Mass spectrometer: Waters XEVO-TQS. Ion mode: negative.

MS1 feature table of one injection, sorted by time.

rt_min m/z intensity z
4.92 169.011 1.1e6 -
4.92 232.903 1.0e6 -
4.92 241.162 6.8e5 -
4.96 201.214 1.6e6 -
4.96 180.471 1.5e6 -
4.96 340.709 1.4e6 -
4.96 165.426 1.2e6 -
4.96 125.860 1.1e6 -
4.96 155.054 9.0e5 -
5.01 187.257 1.6e6 -
5.01 168.883 1.1e6 -
5.05 152.045 1.6e6 -
5.05 478.659 1.4e6 -
5.09 498.503 1.5e6 -
5.09 93.080 1.5e6 -
5.09 168.819 1.3e6 -
5.09 180.407 1.2e6 -
5.09 264.913 9.8e5 -
5.09 197.180 9.6e5 -
5.09 127.652 8.9e5 -
5.14 264.785 1.5e6 -
5.14 283.670 1.4e6 -
5.14 284.246 1.0e6 -
5.14 135.655 9.5e5 -
5.14 478.723 7.5e5 -
5.18 451.390 1.6e6 -
5.18 116.833 1.6e6 -
5.18 267.025 9.5e5 -
5.18 59.786 9.2e5 -
5.23 169.139 1.4e6 -
5.23 498.567 1.1e6 -
5.23 154.926 1.1e6 -
5.23 157.039 8.5e5 -
5.27 498.887 1.6e6 -
5.27 451.198 1.4e6 -
5.27 169.075 1.3e6 -
5.27 178.422 1.2e6 -
5.27 265.169 1.1e6 -
5.27 123.939 1.1e6 -
5.27 268.754 1.1e6 -
5.27 135.975 1.0e6 -
5.31 340.901 1.3e6 -
5.31 155.246 8.1e5 -
5.36 126.116 1.7e6 -
5.36 255.694 1.5e6 -
5.36 477.763 1.5e6 -
5.36 281.045 1.0e6 -
5.36 120.546 1.0e6 -
5.40 134.887 1.6e6 -
5.40 499.079 1.3e6 -
5.40 340.965 1.3e6 -
5.40 200.637 1.3e6 -
5.40 195.196 7.6e5 -
5.45 451.070 1.5e6 -
5.45 116.640 1.4e6 -
5.45 173.364 1.1e6 -
5.45 137.896 9.3e5 -
5.45 252.813 8.3e5 -
5.49 265.105 1.5e6 -
5.49 283.862 1.4e6 -
5.49 200.701 1.3e6 -
5.49 226.822 9.6e5 -
5.49 498.311 9.5e5 -
5.49 135.847 8.3e5 -
5.49 92.695 7.6e5 -
5.53 201.278 1.4e6 -
5.53 275.028 7.3e5 -
5.58 200.765 1.6e6 -
5.58 478.851 1.5e6 -
5.58 114.592 1.4e6 -
5.58 116.576 1.4e6 -
5.58 477.891 1.4e6 -
5.58 269.266 1.1e6 -
5.58 92.952 9.0e5 -
5.62 88.726 1.4e6 -
5.62 137.256 1.2e6 -
5.62 93.080 1.1e6 -
5.62 479.043 8.7e5 -
5.67 217.347 1.2e6 -
5.67 88.854 1.1e6 -
5.67 92.823 1.0e6 -
5.71 154.990 1.7e6 -
5.71 255.886 1.5e6 -
5.71 123.747 1.4e6 -
5.71 96.985 1.1e6 -
5.71 200.509 9.7e5 -
5.71 341.221 8.8e5 -
5.75 256.462 1.3e6 -
5.75 128.293 1.2e6 -
5.75 226.950 1.1e6 -
5.75 197.244 9.1e5 -
5.80 477.955 1.7e6 -
5.80 267.025 1.6e6 -
5.80 168.755 1.5e6 -
5.80 216.450 1.3e6 -
5.80 265.233 1.2e6 -
5.80 136.616 1.2e6 -
5.80 293.209 1.2e6 -
5.80 124.067 1.1e6 -
5.80 196.604 8.8e5 -
5.80 158.960 8.7e5 -
5.80 227.398 8.6e5 -
5.84 292.953 8.8e5 -
5.89 154.798 1.4e6 -
5.89 284.310 1.4e6 -
5.89 256.270 1.2e6 -
5.89 150.445 1.2e6 -
5.89 136.104 1.1e6 -
5.89 227.014 1.0e6 -
5.89 93.336 1.0e6 -
5.89 268.882 7.5e5 -
5.93 498.375 1.6e6 -
5.93 137.064 1.6e6 -
5.93 89.110 1.2e6 -
5.93 154.606 9.0e5 -
5.93 141.417 8.7e5 -
5.97 479.427 1.5e6 -
5.97 256.398 1.3e6 -
6.02 451.198 1.6e6 -
6.02 154.862 1.6e6 -
6.02 179.575 1.3e6 -
6.02 118.625 1.1e6 -
6.02 89.046 8.9e5 -
6.06 127.973 1.7e6 -
6.06 123.619 1.3e6 -
6.06 88.790 9.3e5 -
6.10 498.567 1.6e6 -
6.10 256.206 1.5e6 -
6.15 478.659 1.7e6 -
6.15 115.232 1.6e6 -
6.15 93.144 1.4e6 -
6.15 89.238 1.3e6 -
6.15 241.226 1.2e6 -
6.15 77.073 1.1e6 -
6.15 451.646 1.0e6 -
6.15 116.512 8.1e5 -
6.19 268.754 1.4e6 -
6.19 117.089 1.4e6 -
6.19 286.679 1.3e6 -
6.19 135.783 1.3e6 -
6.19 340.709 1.1e6 -
6.19 117.281 9.7e5 -
6.19 114.528 9.0e5 -
6.19 123.939 7.6e5 -
6.24 498.951 1.6e6 -
6.24 200.829 1.5e6 -
6.24 155.054 1.1e6 -
6.24 116.576 1.1e6 -
6.24 691.171 8.3e5 -
6.28 59.402 1.3e6 -
6.28 168.755 1.3e6 -
6.28 120.610 1.2e6 -
6.28 451.518 1.2e6 -
6.28 248.588 1.1e6 -
6.28 118.561 8.6e5 -
6.28 241.034 7.6e5 -
6.32 498.503 1.6e6 -
6.32 88.982 1.3e6 -
6.32 154.414 1.2e6 -
6.32 340.773 1.2e6 -
6.32 195.004 1.1e6 -
6.32 152.045 8.3e5 -
6.37 451.006 1.5e6 -
6.37 154.606 1.5e6 -
6.37 284.054 1.4e6 -
6.37 499.079 9.7e5 -
6.37 281.109 8.6e5 -
6.41 89.174 1.2e6 -
6.41 146.603 1.2e6 -
6.41 266.897 8.8e5 -
6.46 478.531 1.6e6 -
6.46 256.334 1.5e6 -
6.46 127.845 1.4e6 -
6.46 499.143 1.4e6 -
6.46 147.244 1.1e6 -
6.46 292.825 1.1e6 -
6.46 256.014 1.0e6 -
6.50 136.680 1.6e6 -
6.50 194.619 1.4e6 -
6.50 118.689 1.4e6 -
6.50 498.247 1.3e6 -
6.50 233.096 1.1e6 -
6.54 283.606 1.6e6 -
6.54 281.045 1.5e6 -
6.54 256.078 1.4e6 -
6.54 137.000 1.4e6 -
6.54 450.942 1.2e6 -
6.54 255.950 1.1e6 -
6.59 165.426 1.7e6 -
6.59 127.781 1.7e6 -
6.59 200.894 1.6e6 -
6.59 196.604 1.4e6 -
6.59 146.923 1.0e6 -
6.63 116.897 1.5e6 -
6.63 170.868 1.0e6 -
6.63 498.375 9.4e5 -
6.63 236.937 8.0e5 -
6.68 169.011 1.7e6 -
6.68 269.074 1.5e6 -
6.68 175.029 1.1e6 -
6.72 137.256 1.6e6 -
6.72 269.266 1.3e6 -
6.76 451.262 1.3e6 -
6.76 498.695 1.2e6 -
6.76 116.448 9.8e5 -
6.76 324.897 7.9e5 -
6.81 201.150 1.5e6 -
6.81 146.667 1.3e6 -
6.81 136.104 1.2e6 -
6.81 114.656 1.0e6 -
6.85 146.603 1.4e6 -
6.85 451.454 1.3e6 -
6.85 168.947 1.2e6 -
6.85 284.374 1.2e6 -
6.85 146.539 1.1e6 -
6.85 174.965 1.0e6 -
6.85 89.110 9.6e5 -
6.85 159.152 9.3e5 -
6.85 116.576 7.6e5 -
6.90 266.705 7.2e5 -
6.94 256.142 1.5e6 -
6.94 161.072 1.3e6 -
6.94 216.450 1.1e6 -
6.94 283.862 1.0e6 -
6.94 209.920 8.5e5 -
6.94 89.238 8.3e5 -
6.98 256.270 1.1e6 -
6.98 184.824 1.1e6 -
7.03 156.911 1.6e6 -
7.03 233.160 1.5e6 -
7.03 121.378 1.4e6 -
7.03 255.694 1.1e6 -
7.03 264.593 9.1e5 -
7.03 123.939 6.5e5 -
7.07 201.214 1.7e6 -
7.07 200.765 1.2e6 -
7.07 141.353 1.0e6 -
7.07 292.569 8.6e5 -
7.11 232.519 1.6e6 -
7.11 210.945 1.3e6 -
7.11 128.165 1.0e6 -
7.11 123.811 9.4e5 -
7.16 478.083 1.6e6 -
7.16 498.759 1.0e6 -
7.16 266.833 9.9e5 -
7.16 286.999 9.2e5 -
7.16 158.768 7.2e5 -
7.20 127.973 1.5e6 -
7.20 241.098 1.5e6 -
7.20 240.586 1.3e6 -
7.20 241.034 1.2e6 -
7.20 168.691 1.0e6 -
7.20 93.272 8.8e5 -
7.20 62.347 7.8e5 -
7.25 118.753 1.7e6 -
7.25 240.778 1.6e6 -
7.25 117.153 1.5e6 -
7.25 96.473 1.4e6 -
7.25 240.906 1.1e6 -
7.25 210.881 1.1e6 -
7.25 293.209 9.3e5 -
7.29 450.878 1.7e6 -
7.29 208.768 1.7e6 -
7.29 241.162 1.5e6 -
7.29 195.132 1.5e6 -
7.29 156.783 1.5e6 -
7.29 120.546 1.3e6 -
7.29 209.216 1.2e6 -
7.29 156.975 1.2e6 -
7.33 116.640 1.7e6 -
7.33 208.576 1.5e6 -
7.33 292.953 1.3e6 -
7.33 194.491 1.0e6 -
7.33 269.202 9.8e5 -
7.33 128.229 9.5e5 -
7.33 238.729 8.9e5 -
7.38 114.976 1.6e6 -
7.38 209.152 1.5e6 -
7.38 478.403 1.4e6 -
7.42 477.955 1.5e6 -
7.42 269.074 1.5e6 -
7.42 478.211 1.2e6 -
7.42 256.590 7.5e5 -
7.47 256.462 1.7e6 -
7.47 265.425 1.2e6 -
7.47 234.632 1.1e6 -
7.51 128.037 1.4e6 -
7.51 175.221 1.1e6 -
7.51 252.877 8.8e5 -
7.55 169.139 1.3e6 -
7.55 478.275 1.3e6 -
7.55 137.192 1.3e6 -
7.55 201.150 1.2e6 -
7.55 232.391 1.2e6 -
7.55 89.046 1.1e6 -
7.60 195.196 1.2e6 -
7.60 341.029 1.2e6 -
7.60 478.019 1.0e6 -
7.60 292.825 9.9e5 -
7.60 256.398 6.0e5 -
7.64 137.256 1.3e6 -
7.64 179.831 9.4e5 -
7.69 140.649 1.7e6 -
7.69 251.021 1.2e6 -
7.69 287.127 9.6e5 -
7.69 210.817 9.2e5 -
7.69 256.975 8.9e5 -
7.69 128.357 8.8e5 -
7.69 478.147 8.7e5 -
7.69 450.750 8.4e5 -
7.69 88.918 7.7e5 -
7.73 215.234 1.4e6 -
7.73 254.606 1.2e6 -
7.73 209.216 8.8e5 -
7.77 286.807 1.6e6 -
7.77 286.871 1.4e6 -
7.77 157.103 1.4e6 -
7.77 498.567 1.4e6 -
7.77 286.999 1.4e6 -
7.82 136.808 1.6e6 -
7.82 255.694 1.3e6 -
7.82 211.201 1.1e6 -
7.82 208.512 1.1e6 -
7.82 256.014 1.0e6 -
7.86 251.213 1.1e6 -
7.86 211.073 1.0e6 -
7.86 258.959 1.0e6 -
7.86 224.901 8.0e5 -
7.91 128.293 1.6e6 -
7.91 175.157 1.3e6 -
7.91 498.695 1.2e6 -
7.91 313.310 1.1e6 -
7.91 174.965 1.0e6 -
7.91 210.561 9.6e5 -
7.91 174.645 9.4e5 -
7.91 267.154 9.2e5 -
7.91 255.886 8.6e5 -
7.95 264.593 1.6e6 -
7.95 209.088 1.5e6 -
7.95 179.895 1.4e6 -
7.95 286.551 1.2e6 -
7.95 280.725 7.3e5 -
7.99 253.069 1.7e6 -
7.99 286.487 1.5e6 -
7.99 449.661 1.1e6 -
7.99 288.792 8.9e5 -
8.04 265.233 1.6e6 -
8.04 498.823 1.4e6 -
8.04 288.856 1.3e6 -
8.04 174.773 1.2e6 -
8.04 451.326 9.8e5 -
8.08 210.945 1.4e6 -
8.08 210.753 1.4e6 -
8.08 196.476 1.1e6 -
8.08 184.952 7.5e5 -
8.12 128.037 1.7e6 -
8.12 114.976 1.6e6 -
8.12 286.679 1.5e6 -
8.12 174.005 1.4e6 -
8.12 115.232 1.4e6 -
8.12 288.471 9.2e5 -
8.17 175.029 1.7e6 -
8.17 292.569 1.6e6 -
8.17 116.512 1.5e6 -
8.17 77.201 1.3e6 -
8.17 293.465 1.3e6 -
8.17 96.601 1.1e6 -
8.17 77.073 1.0e6 -
8.17 253.005 9.0e5 -
8.17 97.177 8.0e5 -
8.21 62.347 1.6e6 -
8.21 173.941 6.4e5 -
8.26 114.912 1.4e6 -
8.26 96.729 1.3e6 -
8.26 478.019 1.2e6 -
8.26 292.441 1.1e6 -
8.26 250.573 9.4e5 -
8.30 174.645 1.4e6 -
8.30 96.857 1.1e6 -
8.34 116.576 1.4e6 -
8.34 198.909 1.3e6 -
8.34 127.909 1.1e6 -
8.34 293.145 1.1e6 -
8.39 292.953 1.7e6 -
8.39 175.157 1.7e6 -
8.39 128.101 1.2e6 -
8.43 121.378 1.2e6 -
8.43 288.407 9.2e5 -
8.48 478.083 9.9e5 -
8.52 251.213 1.1e6 -
8.52 210.689 1.1e6 -
8.52 114.528 1.0e6 -
8.56 174.965 1.5e6 -
8.56 250.701 1.2e6 -
8.56 250.509 9.0e5 -
8.61 208.512 1.7e6 -
8.61 210.881 1.6e6 -
8.61 286.935 1.5e6 -
8.61 250.637 1.5e6 -
8.61 96.921 1.4e6 -
